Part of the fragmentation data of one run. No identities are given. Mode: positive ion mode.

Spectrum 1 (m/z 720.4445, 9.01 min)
high (50-100%) at m/z 184.074,702.434,720.443.
mid (10-50%) at m/z 686.440.
low (0-10%) at m/z 684.424.

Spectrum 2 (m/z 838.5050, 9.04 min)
high (50-100%) at m/z 838.502.
mid (10-50%) at m/z 184.074,820.495.
low (0-10%) at m/z 104.108,144.987,189.795,249.228,405.427,469.268,730.476,829.985.

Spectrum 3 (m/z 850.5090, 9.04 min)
high (50-100%) at m/z 850.513.
mid (10-50%) at m/z 184.074,832.538.
low (0-10%) at m/z 68.037,105.958,110.048,113.073,309.126.

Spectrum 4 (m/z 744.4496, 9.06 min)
high (50-100%) at m/z 744.444.
mid (10-50%) at m/z 184.074,726.434.
low (0-10%) at m/z 185.078,267.166,374.661.

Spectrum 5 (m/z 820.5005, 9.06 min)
high (50-100%) at m/z 820.499.
mid (10-50%) at m/z 70.998,184.073.
low (0-10%) at m/z 70.995,330.096,416.128,482.567,491.074,614.996,685.223,802.488,811.000.

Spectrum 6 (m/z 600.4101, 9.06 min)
high (50-100%) at m/z 600.413.
mid (10-50%) at m/z 184.074,537.347.
low (0-10%) at m/z 104.020,104.107,121.918,223.933,241.156,245.139,276.173,276.710,333.173,367.249.

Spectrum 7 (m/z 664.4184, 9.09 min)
high (50-100%) at m/z 664.418.
mid (10-50%) at m/z 184.073.
low (0-10%) at m/z 70.942,94.996,114.987,126.971,164.156,273.746,524.297,539.930,564.333,619.327,646.412,655.164.

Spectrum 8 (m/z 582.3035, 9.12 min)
high (50-100%) at m/z 71.118,582.302.
mid (10-50%) at m/z 96.712.
low (0-10%) at m/z 93.439,97.751,121.611,130.685,140.853,152.837.

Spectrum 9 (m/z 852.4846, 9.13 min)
high (50-100%) at m/z 184.073.
mid (10-50%) at m/z 71.086,81.978,125.974,279.229,286.951,328.693,550.378,723.481,776.380,834.513.

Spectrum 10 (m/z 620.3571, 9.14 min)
high (50-100%) at m/z 184.074,602.381.
low (0-10%) at m/z 57.984,474.162,610.874,611.380.

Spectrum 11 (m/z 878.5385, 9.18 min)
high (50-100%) at m/z 878.539.
mid (10-50%) at m/z 184.073,860.528.
low (0-10%) at m/z 104.107,722.422,760.439,778.451,826.522,842.518,844.533.

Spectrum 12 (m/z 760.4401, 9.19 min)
high (50-100%) at m/z 184.074,743.438.
mid (10-50%) at m/z 185.078,727.440.
low (0-10%) at m/z 93.961,391.716,473.287,478.540,723.553,725.418,752.432.

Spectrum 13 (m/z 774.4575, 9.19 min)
high (50-100%) at m/z 774.460.
mid (10-50%) at m/z 184.073,740.450,756.445.
low (0-10%) at m/z 250.200,723.600.

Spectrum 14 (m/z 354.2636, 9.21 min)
high (50-100%) at m/z 354.264.
mid (10-50%) at m/z 242.138,312.253.
low (0-10%) at m/z 71.039,71.044,182.118,183.102,184.074,200.128,224.128,242.115,336.250.

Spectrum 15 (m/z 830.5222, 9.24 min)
high (50-100%) at m/z 830.522.
mid (10-50%) at m/z 184.073.
low (0-10%) at m/z 78.958,107.855,154.980,181.100,262.174,397.941,440.536,458.807,521.127,723.630,812.538.

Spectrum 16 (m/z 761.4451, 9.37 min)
high (50-100%) at m/z 761.443.
mid (10-50%) at m/z 184.073,727.438,743.434.
low (0-10%) at m/z 61.949,78.906,112.057,144.186,157.201,231.754,417.299,697.708,725.410.

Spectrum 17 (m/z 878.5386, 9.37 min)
high (50-100%) at m/z 878.539.
mid (10-50%) at m/z 184.073,860.528.
low (0-10%) at m/z 104.107,722.423,760.439,778.450,826.520,842.518,844.534.

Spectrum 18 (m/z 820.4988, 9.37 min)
high (50-100%) at m/z 820.497.
mid (10-50%) at m/z 184.074,802.488.
low (0-10%) at m/z 127.111,250.073,704.408,723.720,811.481.

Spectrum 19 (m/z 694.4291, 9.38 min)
high (50-100%) at m/z 694.430.
mid (10-50%) at m/z 184.074.
low (0-10%) at m/z 52.065,112.989,198.890,239.751,364.111,538.316,594.343,660.431,676.425.

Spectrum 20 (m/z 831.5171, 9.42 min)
high (50-100%) at m/z 831.521.
mid (10-50%) at m/z 184.074,813.531.
low (0-10%) at m/z 88.024,225.866,241.234,390.102,723.587.

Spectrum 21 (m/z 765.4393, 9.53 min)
high (50-100%) at m/z 184.073,765.440.
low (0-10%) at m/z 53.901,150.947,340.893,400.831,468.518,556.057,653.345,723.387,762.326.

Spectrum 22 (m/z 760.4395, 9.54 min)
high (50-100%) at m/z 184.073.
mid (10-50%) at m/z 727.442,743.428.
low (0-10%) at m/z 149.133,180.155,185.077,256.905,583.759,723.550,752.429.

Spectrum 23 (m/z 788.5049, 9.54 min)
high (50-100%) at m/z 788.507.
mid (10-50%) at m/z 184.074.
low (0-10%) at m/z 135.890,405.970,480.932,651.330,723.600,770.480.

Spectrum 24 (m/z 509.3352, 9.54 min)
high (50-100%) at m/z 509.336.
mid (10-50%) at m/z 71.088,184.073.
low (0-10%) at m/z 71.084,175.876.

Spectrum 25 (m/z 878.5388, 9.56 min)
high (50-100%) at m/z 878.539.
mid (10-50%) at m/z 184.073,860.528.
low (0-10%) at m/z 104.107,722.423,760.441,778.451,826.523,842.519,844.534.

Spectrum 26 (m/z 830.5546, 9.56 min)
high (50-100%) at m/z 184.074,812.543.
mid (10-50%) at m/z 794.538.
low (0-10%) at m/z 104.108,155.011,247.817,371.297,649.460,712.450,723.482,723.598,787.999,821.479,821.994.

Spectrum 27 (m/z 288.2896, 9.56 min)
high (50-100%) at m/z 270.279,288.290.
mid (10-50%) at m/z 60.045.
low (0-10%) at m/z 78.891,187.146.

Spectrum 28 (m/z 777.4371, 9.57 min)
high (50-100%) at m/z 184.074,777.437.
low (0-10%) at m/z 61.032,162.818,165.860,173.942,183.118,188.142,234.930,441.845,614.610,723.565,759.423,768.451.

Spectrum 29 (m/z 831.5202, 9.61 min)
high (50-100%) at m/z 831.531.
mid (10-50%) at m/z 184.074,813.538.
low (0-10%) at m/z 119.051,138.086,250.807,261.032,795.533,812.149,821.989,822.481.

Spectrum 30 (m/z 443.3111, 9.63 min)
high (50-100%) at m/z 366.265.
mid (10-50%) at m/z 184.074,254.140,310.202,443.312.
low (0-10%) at m/z 426.287.

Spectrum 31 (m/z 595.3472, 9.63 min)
high (50-100%) at m/z 184.074,595.340.
mid (10-50%) at m/z 577.356.
low (0-10%) at m/z 195.153,198.067,207.005,226.961,244.173,415.308,438.740,470.775,486.027.

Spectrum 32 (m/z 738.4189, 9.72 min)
high (50-100%) at m/z 738.414.
mid (10-50%) at m/z 71.087,71.091,184.074.
low (0-10%) at m/z 282.882,446.973,582.299,720.393.

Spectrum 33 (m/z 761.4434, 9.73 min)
high (50-100%) at m/z 761.444.
mid (10-50%) at m/z 184.073,743.438.
low (0-10%) at m/z 723.353,727.438,752.934.

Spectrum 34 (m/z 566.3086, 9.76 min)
high (50-100%) at m/z 566.307.
low (0-10%) at m/z 54.008,243.156,320.385,453.401.

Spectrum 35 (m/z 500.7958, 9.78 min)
high (50-100%) at m/z 71.024,184.074,500.791.
mid (10-50%) at m/z 71.029,491.791.
low (0-10%) at m/z 62.012,66.039,77.955,144.874,247.231,261.098,365.230,473.868.

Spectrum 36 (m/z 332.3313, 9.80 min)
high (50-100%) at m/z 332.331.
low (0-10%) at m/z 151.955,157.839,219.896,266.229.

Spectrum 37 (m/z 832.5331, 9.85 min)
high (50-100%) at m/z 832.526.
mid (10-50%) at m/z 184.073,814.535.
low (0-10%) at m/z 104.108,425.220,723.662,796.530,823.481.

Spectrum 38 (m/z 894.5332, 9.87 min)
high (50-100%) at m/z 894.537.
mid (10-50%) at m/z 184.073,876.526.
low (0-10%) at m/z 104.108,722.427,738.422,760.441,776.432,794.443,842.517,858.515,860.530.

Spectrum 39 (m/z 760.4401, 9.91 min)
high (50-100%) at m/z 184.074.
low (0-10%) at m/z 743.443.

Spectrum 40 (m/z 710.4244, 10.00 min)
high (50-100%) at m/z 710.424.
mid (10-50%) at m/z 70.977,70.981,184.074,692.410.
low (0-10%) at m/z 121.005,150.861,416.242,517.833,555.281,676.423,701.417.

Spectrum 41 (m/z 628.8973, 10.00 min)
high (50-100%) at m/z 628.895.
mid (10-50%) at m/z 184.074,619.888.
low (0-10%) at m/z 227.829,493.281,578.851,597.917.

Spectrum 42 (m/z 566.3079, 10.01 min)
high (50-100%) at m/z 566.309.
low (0-10%) at m/z 144.142,184.074,193.146.

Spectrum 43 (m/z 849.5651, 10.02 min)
high (50-100%) at m/z 849.555.
mid (10-50%) at m/z 184.074,831.553.
low (0-10%) at m/z 693.421,813.536.

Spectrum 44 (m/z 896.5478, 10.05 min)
high (50-100%) at m/z 896.543.
mid (10-50%) at m/z 184.073,862.544,878.539.
low (0-10%) at m/z 688.420,760.439,860.528.

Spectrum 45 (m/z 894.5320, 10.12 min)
high (50-100%) at m/z 894.539.
mid (10-50%) at m/z 184.073,876.535.
low (0-10%) at m/z 688.421,794.444,858.519,860.536.

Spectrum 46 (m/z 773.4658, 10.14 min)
high (50-100%) at m/z 184.074.
mid (10-50%) at m/z 723.704,764.450.
low (0-10%) at m/z 71.933,157.055,208.037,252.976.

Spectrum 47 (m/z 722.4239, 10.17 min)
high (50-100%) at m/z 722.424.
mid (10-50%) at m/z 184.074,704.411.
low (0-10%) at m/z 100.133,115.991,121.031,253.908,448.711,508.920,566.307,688.418.

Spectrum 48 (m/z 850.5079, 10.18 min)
high (50-100%) at m/z 184.073,832.548.
mid (10-50%) at m/z 841.491.
low (0-10%) at m/z 70.050,99.022,104.108,185.078,704.407,704.863,723.534.

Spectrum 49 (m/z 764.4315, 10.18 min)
high (50-100%) at m/z 184.073.
mid (10-50%) at m/z 746.442.
low (0-10%) at m/z 104.108,730.434.

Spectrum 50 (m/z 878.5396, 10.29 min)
high (50-100%) at m/z 878.540.
mid (10-50%) at m/z 184.073,860.532.
low (0-10%) at m/z 104.107,722.424,778.450,826.525,842.520,844.534.

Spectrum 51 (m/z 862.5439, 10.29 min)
high (50-100%) at m/z 862.542.
mid (10-50%) at m/z 184.073,844.534.
low (0-10%) at m/z 104.107,706.427,722.425,744.443,762.455,792.518,808.515,810.528,826.523,828.538.

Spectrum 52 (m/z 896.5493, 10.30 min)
high (50-100%) at m/z 896.543.
mid (10-50%) at m/z 184.073,878.542.
low (0-10%) at m/z 185.078,566.311,688.420,740.427,756.435,778.452,796.463,860.527,862.546,887.551.

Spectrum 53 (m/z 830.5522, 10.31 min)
high (50-100%) at m/z 830.543.
mid (10-50%) at m/z 184.074,794.533,812.542.
low (0-10%) at m/z 776.525,821.488.

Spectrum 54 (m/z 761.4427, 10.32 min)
high (50-100%) at m/z 184.074,761.444.
mid (10-50%) at m/z 743.433.
low (0-10%) at m/z 185.077,723.681,727.424,752.452.

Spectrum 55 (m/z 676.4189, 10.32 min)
high (50-100%) at m/z 676.419.
mid (10-50%) at m/z 184.074,658.407.
low (0-10%) at m/z 203.965,250.834,291.347,517.339,630.295.

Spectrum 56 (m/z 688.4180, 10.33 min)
high (50-100%) at m/z 688.417.
low (0-10%) at m/z 169.937,184.073,221.928,238.815,293.296,588.475.

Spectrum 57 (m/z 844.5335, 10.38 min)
high (50-100%) at m/z 844.533.
mid (10-50%) at m/z 184.073,826.523.
low (0-10%) at m/z 704.413,744.445,808.513,810.529.

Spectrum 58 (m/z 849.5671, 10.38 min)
high (50-100%) at m/z 849.562.
mid (10-50%) at m/z 184.073,831.545.
low (0-10%) at m/z 185.078,813.534,815.530.

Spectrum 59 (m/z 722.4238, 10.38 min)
high (50-100%) at m/z 722.423.
mid (10-50%) at m/z 71.055,184.074,704.415.
low (0-10%) at m/z 71.052,80.007,93.896,104.108,110.956,231.861,510.248,545.209,566.309,688.419.

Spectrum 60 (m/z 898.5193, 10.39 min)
high (50-100%) at m/z 898.521.
mid (10-50%) at m/z 184.073,880.513.
low (0-10%) at m/z 722.425,798.435,844.529,862.540,864.516.

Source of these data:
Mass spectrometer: Q Exactive
Run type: standard
Material: lipid standard mix
Dataset: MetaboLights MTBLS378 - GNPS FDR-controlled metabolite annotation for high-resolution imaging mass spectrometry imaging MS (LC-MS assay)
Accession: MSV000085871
